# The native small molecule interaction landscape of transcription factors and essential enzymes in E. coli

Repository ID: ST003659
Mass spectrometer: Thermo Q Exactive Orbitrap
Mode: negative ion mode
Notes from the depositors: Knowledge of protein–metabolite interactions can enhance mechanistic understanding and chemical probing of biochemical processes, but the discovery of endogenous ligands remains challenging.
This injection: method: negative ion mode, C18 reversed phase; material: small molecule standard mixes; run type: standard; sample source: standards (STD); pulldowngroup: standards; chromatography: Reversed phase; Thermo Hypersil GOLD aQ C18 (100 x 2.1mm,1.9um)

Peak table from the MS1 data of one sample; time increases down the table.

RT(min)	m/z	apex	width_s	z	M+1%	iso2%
2.51	210.949	7.6e3	8	-	-	-
2.51	502.860	7.4e3	8	-	-	-
2.53	434.872	5.0e4	62	-	-	-
2.53	196.943	2.6e4	71	-	-	-
2.53	271.098	2.5e4	4	-	-	-
2.53	320.886	2.5e4	73	-	-	-
2.53	181.086	2.1e4	9	-	-	-
2.53	406.877	2.0e4	72	-	-	-
2.53	454.821	1.5e4	57	-	-	-
2.53	255.088	1.2e4	32	-	-	-
2.53	234.942	9.9e3	19	-	-	-
2.53	263.150	8.2e3	9	-	-	-
2.53	490.826	7.4e3	8	-	-	-
2.53	226.877	7.3e3	13	-	-	-
2.53	328.859	7.0e3	14	-	-	-
2.53	274.138	6.5e3	10	-	-	-
2.54	260.941	3.7e4	61	-	-	-
2.54	312.921	2.5e4	96	-	-	-
2.54	380.878	2.4e4	54	-	-	-
2.54	332.845	8.4e3	11	-	-	-
2.54	456.819	8.1e3	8	-	-	-
2.54	355.898	7.9e3	12	-	-	-
2.54	330.887	7.9e3	9	-	-	-
2.54	378.837	7.0e3	12	-	-	-
2.54	564.830	6.5e3	14	-	-	-
2.54	284.917	5.9e3	7	-	-	-
2.56	329.056	1.5e4	16	-	-	-
2.56	186.113	1.4e4	13	-	-	-
2.56	439.850	1.0e4	18	-	-	-
2.56	402.917	8.4e3	12	-	-	-
2.56	249.059	8.2e3	9	-	-	-
2.56	410.854	7.3e3	10	-	-	-
2.56	474.849	7.1e3	9	-	-	-
2.56	177.075	6.7e3	10	-	-	-
2.56	406.906	6.3e3	11	-	-	-
2.56	200.929	6.1e3	9	-	-	-
2.56	252.916	6.1e3	8	-	-	-
2.58	155.107	2.4e4	17	-	-	-
2.58	472.853	1.1e4	13	-	-	-
2.58	506.797	1.1e4	20	-	-	-
2.58	600.779	8.3e3	11	-	-	-
2.58	322.887	7.8e3	10	-	-	-
2.58	423.872	7.2e3	10	-	-	-
2.58	319.140	7.0e3	8	-	-	-
2.58	191.945	6.9e3	9	-	-	-
2.60	310.924	6.5e4	103	-	-	-
2.60	326.902	5.9e4	82	-	-	-
2.60	408.873	5.6e4	59	-	-	-
2.60	418.894	3.4e4	110	-	-	-
2.60	392.895	3.2e4	60	-	-	-
2.60	318.873	2.5e4	81	-	-	-
2.60	364.900	1.5e4	56	-	-	-
2.60	390.900	1.5e4	22	-	-	-
2.60	476.861	9.8e3	12	-	-	-
2.60	396.872	8.1e3	11	-	-	-
2.60	220.929	7.8e3	20	-	-	-
2.60	442.841	7.2e3	9	-	-	-
2.60	272.009	5.7e3	10	-	-	-
2.60	305.161	5.7e3	10	-	-	-
2.60	269.249	5.5e3	7	-	-	-
2.62	346.864	9.5e3	12	-	-	-
2.62	259.906	7.5e3	12	-	-	-
2.62	324.939	7.0e3	12	-	-	-
2.62	366.850	6.3e3	10	-	-	-
2.62	250.913	5.8e3	10	-	-	-
2.64	265.003	3.2e4	9	-	-	-
2.64	250.987	2.5e4	14	-	-	-
2.64	294.946	1.2e4	58	-	-	-
2.64	252.073	1.1e4	9	-	-	-
2.64	346.902	9.0e3	10	-	-	-
2.64	241.072	8.2e3	7	-	-	-
2.64	343.159	8.1e3	8	-	-	-
2.64	460.793	7.4e3	11	-	-	-
2.64	182.961	5.6e3	8	-	-	-
2.66	247.118	1.6e4	8	-	-	-
2.66	328.898	1.3e4	34	-	-	-
2.66	280.912	1.2e4	51	-	-	-
2.66	327.862	1.1e4	49	-	-	-
2.67	363.076	1.7e4	5	-	-	-
2.67	269.838	7.8e3	18	-	-	-
2.69	368.937	7.1e4	7	-	-	-
2.69	291.918	6.4e4	7	-	-	-
2.69	264.981	5.9e4	7	-	-	-
2.69	233.043	4.6e4	8	-	-	-
2.69	325.897	3.6e4	8	-	-	-
2.69	394.938	2.7e4	7	-	-	-
2.69	446.953	2.7e4	7	-	-	-
2.69	353.088	2.7e4	5	-	-	-
2.69	482.925	2.6e4	7	-	-	-
2.69	208.968	2.5e4	8	-	-	-
2.69	508.923	2.4e4	7	-	-	-
2.69	370.934	2.4e4	7	-	-	-
2.69	320.938	2.4e4	7	-	-	-
2.69	314.963	2.3e4	7	-	-	-
2.69	218.997	2.1e4	7	-	-	-
2.69	205.035	2.0e4	4	-	-	-
2.69	172.991	1.8e4	4	-	-	-
2.69	224.999	1.5e4	5	-	-	-
2.69	216.095	1.5e4	16	-	-	-
2.69	558.906	1.5e4	8	-	-	-
2.69	466.947	1.3e4	5	-	-	-
2.69	371.153	1.0e4	15	-	-	-
2.69	325.112	1.0e4	4	-	-	-
2.69	492.946	1.0e4	4	-	-	-
2.69	235.858	9.0e3	10	-	-	-
2.69	171.833	8.6e3	20	-	-	-
2.69	241.083	7.4e3	15	-	-	-
2.71	316.995	6.5e4	7	-	-	-
2.71	283.955	6.5e4	7	-	-	-
2.71	453.018	5.8e4	5	-	-	-
2.71	327.894	4.1e4	5	-	-	-
2.71	391.047	4.1e4	4	-	-	-
2.71	254.951	3.4e4	7	-	-	-
2.71	153.868	3.1e4	142	-	-	-
2.71	353.100	3.1e4	4	-	-	-
2.71	253.001	2.7e4	7	-	-	-
2.71	223.001	2.6e4	7	-	-	-
2.71	285.952	2.5e4	7	-	-	-
2.71	442.989	2.4e4	4	-	-	-
2.71	352.968	2.2e4	7	-	-	-
2.71	350.971	2.1e4	7	-	-	-
2.71	187.037	2.1e4	7	-	-	-
2.71	336.989	1.7e4	8	-	-	-
2.71	306.967	1.6e4	5	-	-	-
2.71	293.915	1.4e4	7	-	-	-
2.71	191.002	1.4e4	7	-	-	-
2.71	329.891	1.4e4	8	-	-	-
2.71	415.071	1.3e4	4	-	-	-
2.71	164.047	1.3e4	7	-	-	-
2.71	396.939	1.2e4	4	-	-	-
2.71	210.984	1.1e4	4	-	-	-
2.71	274.957	1.0e4	9	-	-	-
2.71	265.998	8.9e3	5	-	-	-
2.71	360.902	7.5e3	14	-	-	-
2.71	167.143	7.3e3	17	-	-	-
2.71	174.894	7.3e3	23	-	-	-
2.73	167.070	4.2e4	12	-	-	-
2.73	352.959	1.4e4	5	-	-	-
2.73	342.938	9.6e3	7	-	-	-
2.73	291.145	7.6e3	22	-	-	-
2.73	348.883	7.0e3	10	-	-	-
2.75	239.014	2.1e4	15	-	-	-
2.75	345.050	1.2e4	19	-	-	-
2.75	297.029	1.1e4	10	-	-	-
2.75	202.116	8.9e3	4	-	-	-
2.75	542.805	8.3e3	17	-	-	-
2.75	193.086	8.2e3	9	-	-	-
2.75	241.933	7.4e3	22	-	-	-
2.76	226.877	1.0e4	27	-	-	-
2.76	454.842	9.3e3	18	-	-	-
2.76	285.066	8.4e3	4	-	-	-
2.78	220.989	3.5e4	7	-	-	-
2.78	299.045	2.7e4	8	-	-	-
2.78	281.001	2.2e4	5	-	-	-
2.78	347.113	2.0e4	13	-	-	-
2.78	151.075	1.1e4	4	-	-	-
2.78	494.911	1.1e4	4	-	-	-
2.78	444.866	7.7e3	11	-	-	-
2.80	269.062	5.2e4	6	-	-	-
2.80	215.041	4.6e4	7	-	-	-
2.80	287.082	4.4e4	4	-	-	-
2.80	203.023	4.3e4	6	-	-	-
2.80	332.982	3.8e4	7	-	-	-
2.80	344.999	3.1e4	4	-	-	-
2.80	410.959	2.3e4	6	-	-	-
2.80	265.024	1.9e4	4	-	-	-
2.80	217.039	1.8e4	4	-	-	-
2.80	394.982	1.8e4	4	-	-	-
2.80	350.948	1.7e4	6	-	-	-
2.80	201.007	1.6e4	4	-	-	-
2.80	235.011	1.1e4	4	-	-	-
2.80	490.934	1.0e4	4	-	-	-
2.80	284.925	7.9e3	9	-	-	-
2.82	157.086	5.6e4	47	-	-	-
2.82	313.061	3.2e4	8	-	-	-
2.82	269.049	2.0e4	64	-	-	-
2.82	298.943	1.1e4	22	-	-	-
2.84	177.055	5.0e4	5	-	-	-
2.84	289.129	2.3e4	21	-	-	-
2.84	203.128	1.5e4	14	-	-	-
2.84	290.893	1.4e4	62	-	-	-
2.84	228.885	7.1e3	7	-	-	-
2.86	179.070	6.3e4	7	-	-	-
2.86	331.119	3.3e4	4	-	-	-
2.86	159.102	3.1e4	14	-	-	-
2.86	248.877	1.9e4	80	-	-	-
2.86	222.899	1.2e4	60	-	-	-
2.86	253.108	1.2e4	66	-	-	-
2.86	211.024	1.2e4	10	-	-	-
2.86	172.885	8.6e3	23	-	-	-
2.86	355.140	7.9e3	9	-	-	-
2.86	345.098	7.7e3	4	-	-	-
2.86	297.243	7.2e3	13	-	-	-
2.86	177.075	6.6e3	10	-	-	-
2.87	311.132	2.9e4	11	-	-	-
2.87	177.844	2.4e4	97	-	-	-
2.87	370.869	2.1e4	44	-	-	-
2.87	306.919	1.4e4	58	-	-	-
2.87	357.174	1.3e4	17	-	-	-
2.87	262.855	1.0e4	39	-	-	-
